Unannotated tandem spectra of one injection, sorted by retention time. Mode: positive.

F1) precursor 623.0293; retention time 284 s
-----
558.0145 = 1.00
455.9886 = 0.80
611.9067 = 0.63
62.0166 = 0.59
353.9679 = 0.57
591.2988 = 0.53
244.9513 = 0.50
277.1386 = 0.50
331.2189 = 0.49
476.9767 = 0.47
403.0203 = 0.46
333.2334 = 0.45
351.8432 = 0.45
385.7275 = 0.45
393.9536 = 0.45
506.8776 = 0.45
477.9984 = 0.44
331.9537 = 0.43
539.9927 = 0.43
283.0969 = 0.42
347.0165 = 0.42
339.2072 = 0.41
514.9559 = 0.41
245.9447 = 0.41
352.0185 = 0.41
396.8310 = 0.41
402.1189 = 0.41
505.1069 = 0.41
352.1714 = 0.40
467.0527 = 0.40
527.6224 = 0.40
291.9375 = 0.37
558.0513 = 0.37
429.0175 = 0.36
505.5493 = 0.36
390.2851 = 0.35
-----

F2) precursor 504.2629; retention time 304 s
-----
504.2656 = 1.00
324.1693 = 0.19
165.0881 = 0.18
486.2654 = 0.17
209.1358 = 0.15
289.9941 = 0.15
488.3296 = 0.14
335.3188 = 0.14
486.2382 = 0.13
105.0697 = 0.13
282.1774 = 0.12
460.2677 = 0.11
424.2581 = 0.11
477.4273 = 0.11
279.1537 = 0.10
281.1465 = 0.10
474.6646 = 0.10
345.2038 = 0.10
451.2207 = 0.10
448.1689 = 0.10
326.9777 = 0.10
335.0677 = 0.10
413.2809 = 0.10
418.2202 = 0.10
468.2468 = 0.09
166.9655 = 0.09
476.2727 = 0.09
489.2964 = 0.09
211.1442 = 0.09
393.2036 = 0.09
337.2617 = 0.08
409.3210 = 0.08
189.0956 = 0.07
458.2571 = 0.07
489.1602 = 0.06
492.8997 = 0.06
-----

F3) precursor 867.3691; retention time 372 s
-----
453.1666 = 1.00
454.1674 = 0.28
455.1742 = 0.20
246.0693 = 0.08
311.8068 = 0.08
139.1515 = 0.08
456.1605 = 0.08
453.2850 = 0.07
457.1862 = 0.07
300.1902 = 0.07
490.3046 = 0.07
442.1096 = 0.07
691.6906 = 0.06
335.2210 = 0.06
419.1564 = 0.06
605.5798 = 0.06
747.1063 = 0.06
526.1165 = 0.06
649.3957 = 0.06
678.8589 = 0.06
702.6914 = 0.06
715.2509 = 0.06
741.2230 = 0.06
408.6945 = 0.05
456.5276 = 0.05
454.1057 = 0.05
533.8592 = 0.05
663.7742 = 0.05
683.6372 = 0.05
456.9354 = 0.05
305.0798 = 0.05
311.2350 = 0.05
294.9543 = 0.05
300.9518 = 0.05
437.1971 = 0.05
453.2520 = 0.05
-----

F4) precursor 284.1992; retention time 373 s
-----
159.0692 = 1.00
172.0759 = 0.58
198.0910 = 0.45
284.1985 = 0.43
184.0742 = 0.41
183.0680 = 0.28
160.0723 = 0.27
158.0603 = 0.27
186.0887 = 0.25
240.2274 = 0.24
185.0784 = 0.17
130.0653 = 0.16
200.1032 = 0.14
201.1040 = 0.14
186.0550 = 0.14
160.1037 = 0.12
164.9096 = 0.12
214.1201 = 0.12
170.0607 = 0.12
199.0972 = 0.12
174.0881 = 0.11
205.1608 = 0.11
158.0321 = 0.11
181.0862 = 0.11
193.1050 = 0.11
144.0505 = 0.10
131.0679 = 0.10
120.0387 = 0.10
105.0658 = 0.10
161.0878 = 0.10
174.0514 = 0.10
97.0641 = 0.10
213.1103 = 0.10
199.0642 = 0.09
85.9714 = 0.09
208.0882 = 0.09
-----

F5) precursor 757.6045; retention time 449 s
-----
390.2970 = 1.00
391.3036 = 0.39
184.0720 = 0.24
392.3083 = 0.09
393.2540 = 0.06
188.2416 = 0.06
482.5125 = 0.06
381.2748 = 0.05
185.0751 = 0.05
589.5222 = 0.05
168.0594 = 0.04
393.3156 = 0.04
204.0766 = 0.04
387.2560 = 0.04
609.2944 = 0.04
339.2881 = 0.04
356.1070 = 0.04
125.0002 = 0.04
184.1299 = 0.04
285.9338 = 0.04
311.8390 = 0.04
333.1939 = 0.04
390.3824 = 0.04
398.9330 = 0.04
426.9866 = 0.04
278.2155 = 0.04
315.1931 = 0.04
497.3421 = 0.04
240.2703 = 0.04
341.1581 = 0.04
146.9755 = 0.03
365.2310 = 0.03
396.2299 = 0.03
407.7032 = 0.03
366.2270 = 0.03
666.6719 = 0.03
-----

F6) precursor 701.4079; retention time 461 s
-----
701.4069 = 1.00
184.0726 = 0.44
409.2919 = 0.20
503.2474 = 0.19
315.1043 = 0.18
410.2943 = 0.13
556.3492 = 0.13
555.3560 = 0.09
239.0453 = 0.06
323.1759 = 0.06
245.1225 = 0.05
531.2893 = 0.05
110.1025 = 0.05
402.1032 = 0.05
201.0183 = 0.05
293.9994 = 0.05
301.1452 = 0.05
308.0592 = 0.05
171.1320 = 0.05
124.9957 = 0.05
147.0622 = 0.05
180.9580 = 0.05
333.2384 = 0.05
504.2420 = 0.05
229.0502 = 0.05
401.1830 = 0.05
405.2903 = 0.05
181.1545 = 0.04
182.0828 = 0.04
239.1622 = 0.04
320.0497 = 0.04
605.5706 = 0.04
309.2780 = 0.04
400.1922 = 0.04
662.6588 = 0.04
419.2015 = 0.04
-----

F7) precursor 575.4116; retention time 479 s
-----
575.4122 = 1.00
297.2394 = 0.24
392.3024 = 0.22
321.2386 = 0.22
167.0687 = 0.19
185.1561 = 0.17
342.9629 = 0.17
275.9818 = 0.16
150.0324 = 0.15
136.0760 = 0.15
301.1563 = 0.15
507.2001 = 0.15
349.2315 = 0.14
89.0545 = 0.14
353.1982 = 0.14
165.1140 = 0.14
205.1227 = 0.13
287.2123 = 0.13
347.1945 = 0.13
142.9453 = 0.13
293.2093 = 0.13
294.3165 = 0.13
327.2409 = 0.13
376.3033 = 0.13
291.0383 = 0.13
322.2440 = 0.13
393.3031 = 0.13
416.2643 = 0.13
425.9929 = 0.13
488.1508 = 0.13
236.9326 = 0.12
248.1130 = 0.12
279.0647 = 0.12
209.1162 = 0.12
308.2442 = 0.12
408.8476 = 0.12
-----

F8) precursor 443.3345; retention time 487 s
-----
443.3333 = 1.00
102.0903 = 0.18
215.0391 = 0.15
175.0366 = 0.14
259.2251 = 0.14
97.0663 = 0.13
158.9133 = 0.13
121.0976 = 0.12
265.0890 = 0.12
441.2251 = 0.12
265.9732 = 0.11
153.1333 = 0.11
324.2995 = 0.11
382.1257 = 0.11
118.0632 = 0.11
175.1418 = 0.11
316.1681 = 0.11
213.0644 = 0.10
212.0385 = 0.10
179.8663 = 0.10
425.1734 = 0.10
425.2267 = 0.10
228.7468 = 0.10
254.1329 = 0.10
261.2356 = 0.10
301.2285 = 0.10
282.1017 = 0.09
307.9621 = 0.09
201.1624 = 0.09
315.1651 = 0.09
379.1783 = 0.09
399.2430 = 0.09
151.0032 = 0.09
160.9898 = 0.09
353.2510 = 0.09
337.0587 = 0.08
-----

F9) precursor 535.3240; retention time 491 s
-----
535.3227 = 1.00
264.2678 = 0.77
252.2737 = 0.16
198.2016 = 0.14
263.1890 = 0.13
293.2147 = 0.13
489.3081 = 0.13
222.0944 = 0.12
271.1129 = 0.12
140.0888 = 0.12
265.1566 = 0.12
533.2950 = 0.12
124.0840 = 0.12
183.0659 = 0.12
173.0146 = 0.12
379.1855 = 0.12
495.2251 = 0.12
448.3763 = 0.11
267.2679 = 0.11
296.3183 = 0.11
344.8835 = 0.11
477.3026 = 0.11
217.1866 = 0.10
307.2198 = 0.10
132.0941 = 0.10
145.1209 = 0.10
335.1232 = 0.10
338.1941 = 0.10
367.3442 = 0.10
277.0958 = 0.09
426.4074 = 0.09
135.1108 = 0.09
184.0743 = 0.09
193.0444 = 0.09
207.1004 = 0.09
532.2031 = 0.09
-----

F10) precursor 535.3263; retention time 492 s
-----
264.2690 = 1.00
535.3185 = 0.67
252.2642 = 0.19
282.2676 = 0.18
532.3753 = 0.17
135.1157 = 0.16
307.2266 = 0.16
111.0395 = 0.16
184.8023 = 0.15
82.0673 = 0.15
155.0333 = 0.15
387.2956 = 0.15
280.2619 = 0.14
266.1646 = 0.14
267.1266 = 0.14
323.2016 = 0.13
236.2268 = 0.13
502.5010 = 0.13
159.1364 = 0.12
315.2147 = 0.12
97.1074 = 0.12
205.1117 = 0.12
283.2855 = 0.12
171.1401 = 0.12
247.1657 = 0.12
282.3189 = 0.12
471.2215 = 0.12
273.0183 = 0.12
223.9114 = 0.12
453.2518 = 0.12
533.3841 = 0.12
490.2664 = 0.11
183.1200 = 0.11
296.1409 = 0.11
334.0330 = 0.11
339.2227 = 0.11
-----

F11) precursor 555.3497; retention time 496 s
-----
555.3414 = 1.00
369.3391 = 0.55
409.2878 = 0.31
211.1274 = 0.25
357.1898 = 0.21
385.2170 = 0.19
95.0840 = 0.19
155.0129 = 0.18
370.3229 = 0.16
552.3973 = 0.16
361.7927 = 0.14
411.2850 = 0.13
137.1305 = 0.13
184.0745 = 0.13
169.0497 = 0.12
229.1220 = 0.12
239.1687 = 0.12
113.1305 = 0.12
273.2342 = 0.12
97.1051 = 0.11
140.0627 = 0.11
164.9299 = 0.11
106.0450 = 0.11
172.0900 = 0.11
305.2427 = 0.11
144.1000 = 0.11
270.3290 = 0.11
301.1375 = 0.11
230.1552 = 0.11
283.1668 = 0.11
88.0573 = 0.10
187.0597 = 0.10
277.2872 = 0.10
451.3013 = 0.10
335.2499 = 0.10
370.3477 = 0.10
-----

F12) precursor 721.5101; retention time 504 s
-----
721.5081 = 1.00
184.0734 = 0.55
578.5317 = 0.29
392.3203 = 0.21
351.2429 = 0.19
577.5138 = 0.19
378.3429 = 0.17
195.1351 = 0.16
373.2401 = 0.16
398.2896 = 0.15
205.0999 = 0.14
95.0807 = 0.14
326.0302 = 0.14
240.2361 = 0.13
551.5117 = 0.13
275.1542 = 0.13
382.4358 = 0.12
425.2341 = 0.12
680.5384 = 0.12
131.0657 = 0.12
325.8938 = 0.12
650.9420 = 0.12
146.9079 = 0.12
311.2001 = 0.12
331.1503 = 0.12
362.2621 = 0.12
129.0527 = 0.11
186.0660 = 0.11
178.0100 = 0.11
184.1027 = 0.11
207.1289 = 0.11
260.1599 = 0.11
86.0968 = 0.11
336.9923 = 0.11
439.2432 = 0.11
133.0897 = 0.11
-----

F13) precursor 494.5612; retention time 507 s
-----
494.5593 = 1.00
270.2917 = 0.16
137.0119 = 0.14
203.0467 = 0.14
98.1008 = 0.14
242.2832 = 0.13
179.1068 = 0.13
332.1744 = 0.12
335.1554 = 0.12
346.0706 = 0.12
491.3438 = 0.12
195.0461 = 0.11
264.2635 = 0.11
307.2535 = 0.11
298.2577 = 0.11
390.2181 = 0.11
447.3114 = 0.11
124.0860 = 0.10
477.8189 = 0.10
369.2681 = 0.10
228.2324 = 0.10
323.3471 = 0.10
413.3146 = 0.10
214.9802 = 0.10
257.1100 = 0.10
139.0342 = 0.09
211.1358 = 0.09
234.0375 = 0.09
311.1262 = 0.09
267.0823 = 0.09
356.2151 = 0.09
376.2874 = 0.09
245.0693 = 0.09
311.2734 = 0.09
394.4308 = 0.09
98.9848 = 0.09
-----

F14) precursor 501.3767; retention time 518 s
-----
501.3750 = 1.00
419.5109 = 0.12
175.1389 = 0.08
223.1264 = 0.08
426.4648 = 0.08
132.0987 = 0.08
419.3888 = 0.08
310.3102 = 0.08
195.1935 = 0.08
268.1069 = 0.08
271.1227 = 0.07
315.1823 = 0.07
497.1467 = 0.07
161.9924 = 0.07
239.1038 = 0.07
282.2148 = 0.07
199.1121 = 0.07
228.9930 = 0.07
246.1506 = 0.07
317.2147 = 0.07
464.2392 = 0.07
262.1098 = 0.06
321.2492 = 0.06
457.3160 = 0.06
175.0968 = 0.06
189.1125 = 0.06
478.3280 = 0.06
464.3848 = 0.06
268.1525 = 0.06
498.3485 = 0.06
140.0229 = 0.06
247.2433 = 0.06
250.1838 = 0.06
276.1667 = 0.06
264.1993 = 0.06
301.1349 = 0.06
-----

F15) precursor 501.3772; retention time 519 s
-----
501.3738 = 1.00
499.3248 = 0.25
175.0599 = 0.19
331.1827 = 0.17
362.1902 = 0.15
187.1053 = 0.15
173.0798 = 0.14
429.1945 = 0.14
163.1531 = 0.13
320.2629 = 0.13
483.2484 = 0.13
284.1414 = 0.13
461.1731 = 0.13
249.1503 = 0.12
437.3662 = 0.12
256.2599 = 0.12
303.1490 = 0.12
314.1631 = 0.12
319.2570 = 0.12
184.0757 = 0.11
432.1192 = 0.11
137.0562 = 0.11
155.0354 = 0.11
133.1057 = 0.11
369.3485 = 0.11
413.2683 = 0.11
194.0979 = 0.10
239.0145 = 0.10
331.2080 = 0.10
459.3309 = 0.10
258.9269 = 0.10
271.1782 = 0.10
174.0567 = 0.09
439.2888 = 0.09
172.0980 = 0.09
436.2819 = 0.09
-----

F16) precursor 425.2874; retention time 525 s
-----
425.2867 = 1.00
324.3257 = 0.58
326.3054 = 0.25
413.3456 = 0.15
325.3312 = 0.15
113.0991 = 0.15
292.2198 = 0.14
135.1201 = 0.13
99.0899 = 0.12
215.8880 = 0.12
182.0883 = 0.12
348.1472 = 0.12
155.0900 = 0.12
181.0223 = 0.12
184.0786 = 0.12
169.0297 = 0.12
274.0404 = 0.11
213.9414 = 0.11
109.1016 = 0.11
128.0836 = 0.11
159.1111 = 0.11
259.1096 = 0.11
347.3354 = 0.10
154.0126 = 0.10
203.1859 = 0.10
377.2219 = 0.10
377.2592 = 0.10
377.2875 = 0.10
196.0527 = 0.10
373.3058 = 0.10
93.0661 = 0.09
142.9929 = 0.09
165.0861 = 0.09
409.3303 = 0.09
258.1474 = 0.09
177.0249 = 0.09
-----

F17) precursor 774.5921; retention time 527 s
-----
184.0726 = 1.00
133.0893 = 0.52
774.5837 = 0.31
299.2901 = 0.20
592.5613 = 0.19
309.1905 = 0.18
633.5656 = 0.18
311.0565 = 0.16
89.0569 = 0.15
85.0652 = 0.15
177.1145 = 0.14
534.2042 = 0.13
291.1638 = 0.13
436.0954 = 0.13
606.3193 = 0.13
212.2542 = 0.13
269.2473 = 0.13
329.2433 = 0.13
630.4400 = 0.13
255.2333 = 0.13
293.2263 = 0.13
431.4049 = 0.13
134.9075 = 0.12
324.9580 = 0.12
496.3315 = 0.12
366.1240 = 0.12
403.2919 = 0.12
138.0518 = 0.12
327.2014 = 0.12
185.0723 = 0.12
337.2662 = 0.12
753.3956 = 0.12
494.5485 = 0.11
117.1168 = 0.11
221.1389 = 0.11
757.5553 = 0.11
-----

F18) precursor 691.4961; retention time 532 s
-----
691.4964 = 1.00
184.0735 = 0.11
89.0582 = 0.05
55.9710 = 0.05
135.1016 = 0.05
179.1203 = 0.05
363.2827 = 0.05
390.3033 = 0.05
363.3339 = 0.04
185.0777 = 0.04
303.1389 = 0.04
377.2834 = 0.04
247.0684 = 0.04
140.0606 = 0.04
319.2608 = 0.04
408.1887 = 0.04
433.2028 = 0.04
404.2825 = 0.04
686.0933 = 0.04
350.1341 = 0.04
389.3003 = 0.04
328.8971 = 0.04
351.2173 = 0.04
363.2454 = 0.04
339.1891 = 0.04
408.4016 = 0.04
491.2960 = 0.04
151.0347 = 0.03
457.2546 = 0.03
390.1990 = 0.03
419.3033 = 0.03
422.2350 = 0.03
523.2031 = 0.03
376.7431 = 0.03
360.3392 = 0.03
549.4962 = 0.03
-----

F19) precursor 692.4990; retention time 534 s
-----
692.4989 = 1.00
184.0754 = 0.65
351.2424 = 0.38
109.0991 = 0.35
102.0678 = 0.34
393.1877 = 0.32
96.9210 = 0.29
551.4899 = 0.28
191.0660 = 0.28
391.2902 = 0.28
689.5081 = 0.27
315.1814 = 0.26
421.2303 = 0.26
190.9973 = 0.25
437.2406 = 0.25
327.2365 = 0.24
199.1508 = 0.24
336.2658 = 0.23
505.4633 = 0.23
690.6499 = 0.23
286.3229 = 0.22
279.1769 = 0.22
300.2723 = 0.22
536.0145 = 0.22
645.4697 = 0.22
433.3588 = 0.21
283.2234 = 0.21
292.2188 = 0.21
493.1645 = 0.20
271.1646 = 0.20
282.0705 = 0.20
306.1321 = 0.20
394.3280 = 0.20
425.2946 = 0.20
687.7584 = 0.20
402.3932 = 0.19
-----

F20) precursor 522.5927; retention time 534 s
-----
522.5986 = 1.00
520.5815 = 0.13
223.0872 = 0.12
169.0912 = 0.12
262.0479 = 0.12
309.1339 = 0.11
343.2454 = 0.11
214.1064 = 0.11
226.0332 = 0.11
520.4033 = 0.11
420.8299 = 0.10
107.9623 = 0.10
299.1299 = 0.10
389.2914 = 0.10
175.0990 = 0.10
184.0737 = 0.10
120.0821 = 0.09
308.3236 = 0.09
480.5028 = 0.09
494.0168 = 0.09
270.3100 = 0.09
349.2373 = 0.09
383.9836 = 0.09
233.0803 = 0.09
359.9610 = 0.09
125.1287 = 0.09
246.8521 = 0.09
271.2660 = 0.08
321.1628 = 0.08
329.1702 = 0.08
475.3429 = 0.08
481.4968 = 0.08
519.3392 = 0.08
425.3839 = 0.08
355.2286 = 0.08
520.3323 = 0.08
-----

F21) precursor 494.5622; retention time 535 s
-----
494.5679 = 1.00
238.1912 = 0.08
271.2726 = 0.08
81.0705 = 0.08
259.0160 = 0.07
270.2675 = 0.07
259.2496 = 0.07
133.0665 = 0.07
207.1056 = 0.06
190.1165 = 0.06
209.1588 = 0.06
377.2091 = 0.06
448.2657 = 0.06
449.2384 = 0.06
149.0936 = 0.06
379.2619 = 0.06
379.2967 = 0.06
441.7913 = 0.06
491.3686 = 0.06
309.8299 = 0.05
492.3880 = 0.05
492.5413 = 0.05
340.2874 = 0.05
145.1014 = 0.05
242.2424 = 0.05
407.1723 = 0.05
417.3224 = 0.05
243.0629 = 0.05
122.0966 = 0.05
218.8825 = 0.05
235.2156 = 0.05
335.1514 = 0.05
237.1493 = 0.05
417.2249 = 0.05
163.1071 = 0.05
171.0874 = 0.05
-----

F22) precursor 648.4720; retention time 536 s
-----
648.4726 = 1.00
264.2648 = 0.40
335.2562 = 0.24
521.2866 = 0.22
184.0672 = 0.21
315.1992 = 0.20
207.1142 = 0.18
505.3919 = 0.18
376.3024 = 0.18
519.3578 = 0.17
149.1325 = 0.16
449.1373 = 0.16
185.0096 = 0.15
320.0809 = 0.15
308.2225 = 0.15
461.0869 = 0.15
604.3762 = 0.15
333.2713 = 0.14
285.3315 = 0.14
352.2789 = 0.14
124.0808 = 0.14
176.0657 = 0.13
192.0096 = 0.13
377.2632 = 0.13
630.6081 = 0.13
266.1699 = 0.13
295.0836 = 0.13
320.9670 = 0.13
601.4770 = 0.13
570.4539 = 0.12
230.9790 = 0.12
296.1909 = 0.12
375.3236 = 0.12
349.2597 = 0.12
562.3738 = 0.12
322.2432 = 0.11
-----

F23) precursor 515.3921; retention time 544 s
-----
515.3893 = 1.00
257.2496 = 0.18
95.0841 = 0.13
237.1805 = 0.12
245.0728 = 0.10
188.9403 = 0.10
231.0884 = 0.10
239.0823 = 0.10
77.0344 = 0.10
193.1328 = 0.10
97.9278 = 0.10
227.1858 = 0.09
154.1186 = 0.09
135.1131 = 0.09
184.0692 = 0.09
207.1413 = 0.09
419.3196 = 0.09
475.2334 = 0.09
221.2272 = 0.08
469.3282 = 0.08
133.0989 = 0.08
336.1865 = 0.08
489.2361 = 0.08
467.2678 = 0.08
127.0710 = 0.08
195.0158 = 0.08
181.0142 = 0.08
254.1959 = 0.08
272.0334 = 0.08
275.2525 = 0.08
118.0933 = 0.08
153.1306 = 0.08
353.3214 = 0.08
109.0994 = 0.07
179.1283 = 0.07
241.0626 = 0.07
-----

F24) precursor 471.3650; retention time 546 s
-----
471.3655 = 1.00
259.1285 = 0.12
119.0846 = 0.12
125.0690 = 0.11
147.1152 = 0.11
197.0139 = 0.11
145.0969 = 0.11
151.0786 = 0.11
122.1013 = 0.10
127.0732 = 0.10
137.0120 = 0.10
205.1682 = 0.10
149.1328 = 0.10
199.0503 = 0.10
95.0827 = 0.09
223.1127 = 0.09
380.1147 = 0.09
121.0602 = 0.09
227.1707 = 0.09
392.3574 = 0.09
97.1150 = 0.09
455.2249 = 0.09
469.3212 = 0.09
229.1223 = 0.09
279.2339 = 0.09
377.2358 = 0.08
187.0461 = 0.08
279.1708 = 0.08
291.2180 = 0.08
265.1985 = 0.08
271.2535 = 0.08
283.2642 = 0.08
326.1845 = 0.08
115.9665 = 0.08
278.9484 = 0.08
431.2437 = 0.08
-----

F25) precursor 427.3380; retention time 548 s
-----
427.3369 = 1.00
324.3234 = 0.87
325.3264 = 0.35
144.9939 = 0.15
130.0617 = 0.15
137.9862 = 0.15
243.1749 = 0.15
155.1467 = 0.15
315.2658 = 0.14
348.3358 = 0.14
424.3202 = 0.14
119.0845 = 0.14
101.0743 = 0.13
250.2181 = 0.13
315.0408 = 0.13
253.1129 = 0.13
141.1328 = 0.13
311.3016 = 0.13
136.1269 = 0.12
280.3011 = 0.12
151.0272 = 0.12
327.1866 = 0.12
81.0688 = 0.12
331.2984 = 0.12
95.0807 = 0.11
152.0158 = 0.11
213.0668 = 0.11
267.1181 = 0.11
343.2902 = 0.11
93.0698 = 0.11
150.1320 = 0.11
314.2651 = 0.11
267.2545 = 0.10
146.1018 = 0.10
188.1486 = 0.10
215.9577 = 0.10
-----

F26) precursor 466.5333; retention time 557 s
-----
466.5329 = 1.00
113.1370 = 0.08
200.0078 = 0.07
211.1562 = 0.07
144.1455 = 0.07
184.0715 = 0.07
225.1589 = 0.07
135.0507 = 0.07
373.3477 = 0.07
120.0889 = 0.07
124.0817 = 0.07
313.2090 = 0.07
211.0811 = 0.06
242.2799 = 0.06
341.7821 = 0.06
371.2957 = 0.06
160.0776 = 0.06
210.0428 = 0.06
269.2570 = 0.06
98.9818 = 0.06
201.0380 = 0.06
426.3907 = 0.06
177.1279 = 0.06
243.2897 = 0.06
254.2465 = 0.06
165.1600 = 0.06
226.2609 = 0.06
448.2414 = 0.06
93.0660 = 0.05
315.2280 = 0.05
141.1282 = 0.05
173.1322 = 0.05
299.1271 = 0.05
339.2841 = 0.05
240.2664 = 0.05
243.2091 = 0.05
-----

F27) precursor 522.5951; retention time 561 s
-----
522.5988 = 1.00
97.0994 = 0.11
219.0300 = 0.11
134.1098 = 0.11
111.0661 = 0.10
381.3249 = 0.10
520.7913 = 0.10
370.2852 = 0.10
425.9640 = 0.10
165.1702 = 0.10
326.3138 = 0.10
507.3477 = 0.10
514.8613 = 0.10
247.0870 = 0.09
269.3124 = 0.09
405.1421 = 0.09
101.0584 = 0.09
320.2025 = 0.09
327.1797 = 0.09
352.2610 = 0.09
431.2686 = 0.09
303.2737 = 0.09
399.3416 = 0.09
219.1006 = 0.08
268.2924 = 0.08
279.1509 = 0.08
345.2045 = 0.08
432.2350 = 0.08
162.9704 = 0.08
268.2696 = 0.08
305.2119 = 0.08
391.3698 = 0.08
301.1382 = 0.08
381.1580 = 0.08
382.3206 = 0.08
503.5223 = 0.08
-----

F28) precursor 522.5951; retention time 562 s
-----
522.5967 = 1.00
480.5145 = 0.10
435.1782 = 0.09
381.3280 = 0.09
165.1165 = 0.09
121.1017 = 0.08
250.2371 = 0.08
190.0922 = 0.08
263.2372 = 0.08
317.2499 = 0.07
275.1897 = 0.07
85.1000 = 0.07
188.0832 = 0.07
210.1810 = 0.07
282.2814 = 0.07
111.1205 = 0.07
148.0859 = 0.07
101.0683 = 0.06
284.2899 = 0.06
135.1107 = 0.06
458.2878 = 0.06
466.5373 = 0.06
138.0306 = 0.06
464.5177 = 0.06
265.1207 = 0.06
269.2960 = 0.06
301.1588 = 0.06
382.3247 = 0.06
163.1505 = 0.06
475.3414 = 0.06
501.4280 = 0.06
506.5733 = 0.06
508.1852 = 0.06
360.2560 = 0.05
481.5106 = 0.05
409.3579 = 0.05
-----

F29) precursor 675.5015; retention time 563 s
-----
675.5024 = 1.00
361.2980 = 0.19
135.1199 = 0.17
419.3885 = 0.13
510.3338 = 0.12
346.2356 = 0.12
347.2940 = 0.12
673.4320 = 0.12
500.8762 = 0.12
349.2598 = 0.12
377.2986 = 0.12
333.2697 = 0.11
379.2974 = 0.11
629.4168 = 0.11
204.0905 = 0.11
226.1831 = 0.11
125.0612 = 0.11
183.0630 = 0.11
392.3224 = 0.11
389.4334 = 0.10
251.1656 = 0.10
277.2180 = 0.10
295.1490 = 0.10
609.4113 = 0.10
362.3113 = 0.10
475.3197 = 0.10
184.0784 = 0.10
250.2591 = 0.09
347.2461 = 0.09
290.2079 = 0.09
304.2056 = 0.09
379.2277 = 0.09
391.3067 = 0.09
363.2930 = 0.09
393.2556 = 0.09
633.4077 = 0.09
-----

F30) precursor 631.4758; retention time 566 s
-----
631.4732 = 1.00
192.1229 = 0.12
347.2941 = 0.12
266.2871 = 0.11
203.1034 = 0.11
304.0911 = 0.11
279.1840 = 0.11
165.0730 = 0.11
207.0115 = 0.10
207.1316 = 0.10
278.1752 = 0.10
320.2521 = 0.10
422.2141 = 0.10
472.1569 = 0.10
543.1028 = 0.10
206.1373 = 0.10
295.1421 = 0.10
405.3686 = 0.09
130.0957 = 0.09
289.2064 = 0.09
321.2382 = 0.09
277.1716 = 0.09
513.5178 = 0.09
291.1432 = 0.08
265.1319 = 0.08
495.1228 = 0.08
261.0326 = 0.08
277.2146 = 0.08
497.3235 = 0.08
226.1770 = 0.08
305.2221 = 0.08
403.3035 = 0.08
163.9640 = 0.08
251.1781 = 0.08
291.1974 = 0.08
329.2069 = 0.08
-----

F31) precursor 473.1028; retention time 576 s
-----
471.1026 = 1.00
172.1137 = 0.72
473.1023 = 0.62
116.0520 = 0.34
173.1162 = 0.28
471.3628 = 0.24
471.2996 = 0.23
288.0348 = 0.22
286.0339 = 0.20
241.2106 = 0.18
471.4256 = 0.17
372.7140 = 0.17
84.0434 = 0.15
164.9913 = 0.15
256.2184 = 0.14
391.3555 = 0.14
180.1859 = 0.14
146.0922 = 0.14
250.1899 = 0.14
458.3600 = 0.14
365.3482 = 0.13
159.0708 = 0.13
470.4007 = 0.13
427.0804 = 0.13
211.0782 = 0.13
269.1166 = 0.13
128.1392 = 0.12
133.0896 = 0.12
249.2224 = 0.12
327.3018 = 0.12
350.3123 = 0.12
405.3420 = 0.12
211.8615 = 0.12
117.0543 = 0.11
289.1659 = 0.11
357.2364 = 0.11
-----

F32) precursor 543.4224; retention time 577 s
-----
543.4283 = 1.00
207.1405 = 0.15
383.8523 = 0.12
462.2969 = 0.12
240.1531 = 0.10
109.0953 = 0.10
313.2515 = 0.10
265.1889 = 0.09
223.1057 = 0.09
339.1525 = 0.09
483.2139 = 0.09
216.1508 = 0.09
254.2878 = 0.09
270.0176 = 0.09
101.0699 = 0.09
200.2385 = 0.09
411.3255 = 0.09
251.0713 = 0.09
433.4718 = 0.09
483.4193 = 0.09
83.9269 = 0.08
215.1117 = 0.08
261.1549 = 0.08
475.0861 = 0.08
541.3700 = 0.08
133.1035 = 0.08
540.2721 = 0.08
111.0431 = 0.08
152.9806 = 0.08
251.0996 = 0.08
124.0818 = 0.08
189.1207 = 0.08
374.2510 = 0.08
293.3319 = 0.08
346.9983 = 0.08
417.3357 = 0.08
-----

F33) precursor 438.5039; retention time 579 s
-----
438.5009 = 1.00
137.1354 = 0.20
177.0010 = 0.20
329.1711 = 0.19
191.1462 = 0.16
147.0164 = 0.15
93.0679 = 0.15
211.0841 = 0.14
216.2325 = 0.14
242.2770 = 0.14
193.1604 = 0.14
132.1032 = 0.13
198.1959 = 0.13
256.8585 = 0.13
148.9872 = 0.13
149.1330 = 0.13
101.0764 = 0.13
340.3615 = 0.13
377.3026 = 0.13
227.2007 = 0.13
139.0625 = 0.12
149.0964 = 0.12
151.1153 = 0.12
270.2299 = 0.12
298.2718 = 0.12
326.2240 = 0.12
204.0934 = 0.12
268.9146 = 0.12
116.9834 = 0.12
203.1630 = 0.12
327.1905 = 0.12
165.1932 = 0.11
207.1747 = 0.11
219.2184 = 0.11
212.1019 = 0.11
111.1164 = 0.11
-----

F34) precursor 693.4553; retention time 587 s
-----
693.4544 = 1.00
184.0743 = 0.16
505.3585 = 0.15
691.5115 = 0.15
350.2766 = 0.13
549.4869 = 0.13
111.1395 = 0.12
211.0938 = 0.12
550.4913 = 0.11
126.0558 = 0.10
130.1572 = 0.10
239.2392 = 0.10
264.2544 = 0.10
204.0858 = 0.10
438.2083 = 0.10
266.0152 = 0.10
125.1002 = 0.09
485.3691 = 0.09
211.1189 = 0.09
489.5179 = 0.09
363.2569 = 0.09
163.1101 = 0.09
241.1431 = 0.09
423.3125 = 0.09
691.3953 = 0.09
195.0521 = 0.08
248.8245 = 0.08
346.1732 = 0.08
385.2285 = 0.08
260.1666 = 0.08
280.2683 = 0.08
337.1788 = 0.08
256.1266 = 0.08
349.2669 = 0.08
418.3070 = 0.08
277.1489 = 0.08
-----

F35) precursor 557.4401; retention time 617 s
-----
557.4321 = 1.00
101.0752 = 0.26
416.2595 = 0.25
261.1287 = 0.20
555.3417 = 0.17
89.0599 = 0.16
293.1850 = 0.16
166.1165 = 0.16
130.0979 = 0.16
169.1896 = 0.15
119.0433 = 0.14
286.1887 = 0.14
268.3116 = 0.14
363.6591 = 0.14
373.0899 = 0.14
395.2641 = 0.14
221.0939 = 0.13
226.2546 = 0.13
254.0782 = 0.13
332.3374 = 0.13
152.1529 = 0.13
513.4274 = 0.13
245.1564 = 0.12
503.4491 = 0.12
147.0523 = 0.12
165.1163 = 0.12
291.2210 = 0.12
324.2018 = 0.12
554.4315 = 0.12
185.1288 = 0.12
275.1234 = 0.12
554.4808 = 0.12
291.0955 = 0.11
364.3645 = 0.11
555.4093 = 0.11
243.1406 = 0.11
-----

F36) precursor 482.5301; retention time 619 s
-----
482.5284 = 1.00
480.5524 = 0.30
254.2811 = 0.20
282.3133 = 0.17
464.5227 = 0.13
258.2776 = 0.08
226.2566 = 0.08
264.2706 = 0.07
465.4353 = 0.07
95.0874 = 0.06
66.8977 = 0.06
177.1308 = 0.06
466.1989 = 0.06
199.1123 = 0.05
291.1878 = 0.05
258.0996 = 0.05
293.2981 = 0.05
101.0665 = 0.05
129.0867 = 0.05
142.9597 = 0.05
175.8237 = 0.05
301.9912 = 0.05
419.0026 = 0.05
256.2603 = 0.05
349.3055 = 0.05
132.1021 = 0.05
308.3003 = 0.05
395.3086 = 0.05
437.3253 = 0.05
295.1700 = 0.05
311.2145 = 0.05
466.5338 = 0.05
211.0785 = 0.05
326.3070 = 0.05
325.2952 = 0.04
179.1471 = 0.04
-----

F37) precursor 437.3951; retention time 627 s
-----
419.3874 = 1.00
111.1121 = 0.70
226.0994 = 0.61
231.0006 = 0.59
434.4238 = 0.58
151.1495 = 0.55
125.0845 = 0.55
123.1131 = 0.54
169.0450 = 0.51
164.9633 = 0.49
151.1201 = 0.48
221.0497 = 0.48
239.8265 = 0.48
101.0728 = 0.48
137.1453 = 0.47
85.1000 = 0.46
204.0820 = 0.46
435.2336 = 0.46
127.0552 = 0.45
270.3147 = 0.45
375.3680 = 0.45
133.0988 = 0.44
291.1399 = 0.43
180.1806 = 0.42
211.1735 = 0.42
122.1100 = 0.42
158.9655 = 0.42
212.0925 = 0.42
221.2241 = 0.42
295.2785 = 0.42
306.3241 = 0.42
239.2358 = 0.41
138.0937 = 0.40
296.0923 = 0.40
112.0823 = 0.39
124.1001 = 0.39
-----

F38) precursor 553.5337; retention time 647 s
-----
264.2669 = 1.00
265.2699 = 0.43
550.6312 = 0.38
551.6345 = 0.27
299.2751 = 0.21
282.2739 = 0.17
253.2798 = 0.16
504.5133 = 0.15
278.2786 = 0.15
252.2708 = 0.15
508.5482 = 0.13
551.3716 = 0.12
102.0721 = 0.12
110.1067 = 0.12
84.0562 = 0.12
260.1697 = 0.12
177.1307 = 0.11
509.5501 = 0.11
327.2446 = 0.11
253.1037 = 0.11
433.2029 = 0.11
250.2485 = 0.11
313.1624 = 0.10
266.2096 = 0.10
308.0872 = 0.10
413.3171 = 0.10
101.0684 = 0.10
342.1168 = 0.10
279.2873 = 0.10
235.9393 = 0.10
238.2593 = 0.10
268.2925 = 0.10
270.2778 = 0.10
513.2527 = 0.09
550.2980 = 0.09
508.5979 = 0.09
-----

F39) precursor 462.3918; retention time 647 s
-----
462.3901 = 1.00
95.0843 = 0.99
121.1172 = 0.71
270.2857 = 0.64
421.3460 = 0.59
335.1197 = 0.57
85.1001 = 0.56
193.0998 = 0.55
235.0548 = 0.54
219.0803 = 0.50
249.1569 = 0.50
222.0975 = 0.49
242.2463 = 0.49
179.1072 = 0.48
281.9613 = 0.48
417.4090 = 0.48
230.1298 = 0.47
113.0927 = 0.46
403.3659 = 0.46
406.3798 = 0.46
91.0502 = 0.45
157.0967 = 0.45
135.1155 = 0.44
141.1614 = 0.44
123.1161 = 0.43
143.0571 = 0.43
191.1079 = 0.43
214.2119 = 0.43
124.0907 = 0.42
169.0995 = 0.42
172.9075 = 0.42
212.0992 = 0.41
133.1036 = 0.41
209.1250 = 0.41
184.9994 = 0.40
418.3802 = 0.40
-----

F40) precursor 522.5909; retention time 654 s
-----
522.5924 = 1.00
124.0862 = 0.10
520.5687 = 0.09
322.2405 = 0.08
88.0780 = 0.08
240.2363 = 0.08
191.1792 = 0.07
367.2279 = 0.07
520.5331 = 0.07
419.2464 = 0.07
482.5352 = 0.06
135.1168 = 0.06
242.2338 = 0.06
268.2888 = 0.06
284.3460 = 0.06
495.4463 = 0.06
136.1131 = 0.06
240.2702 = 0.06
270.2718 = 0.06
284.2812 = 0.06
260.1697 = 0.06
113.1307 = 0.06
184.0758 = 0.06
266.2550 = 0.06
297.2874 = 0.06
337.1640 = 0.06
506.5558 = 0.06
507.5226 = 0.06
207.1348 = 0.06
359.1969 = 0.06
85.1056 = 0.06
101.0684 = 0.06
358.1579 = 0.06
473.4368 = 0.06
125.0735 = 0.05
190.9155 = 0.05
-----

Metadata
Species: Pseudomonas aeruginosa
MS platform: maXis
Strain: PACF09
Treatment: bicarbonate
Title: Bicarbonate and Pseudomonas 3D
Repository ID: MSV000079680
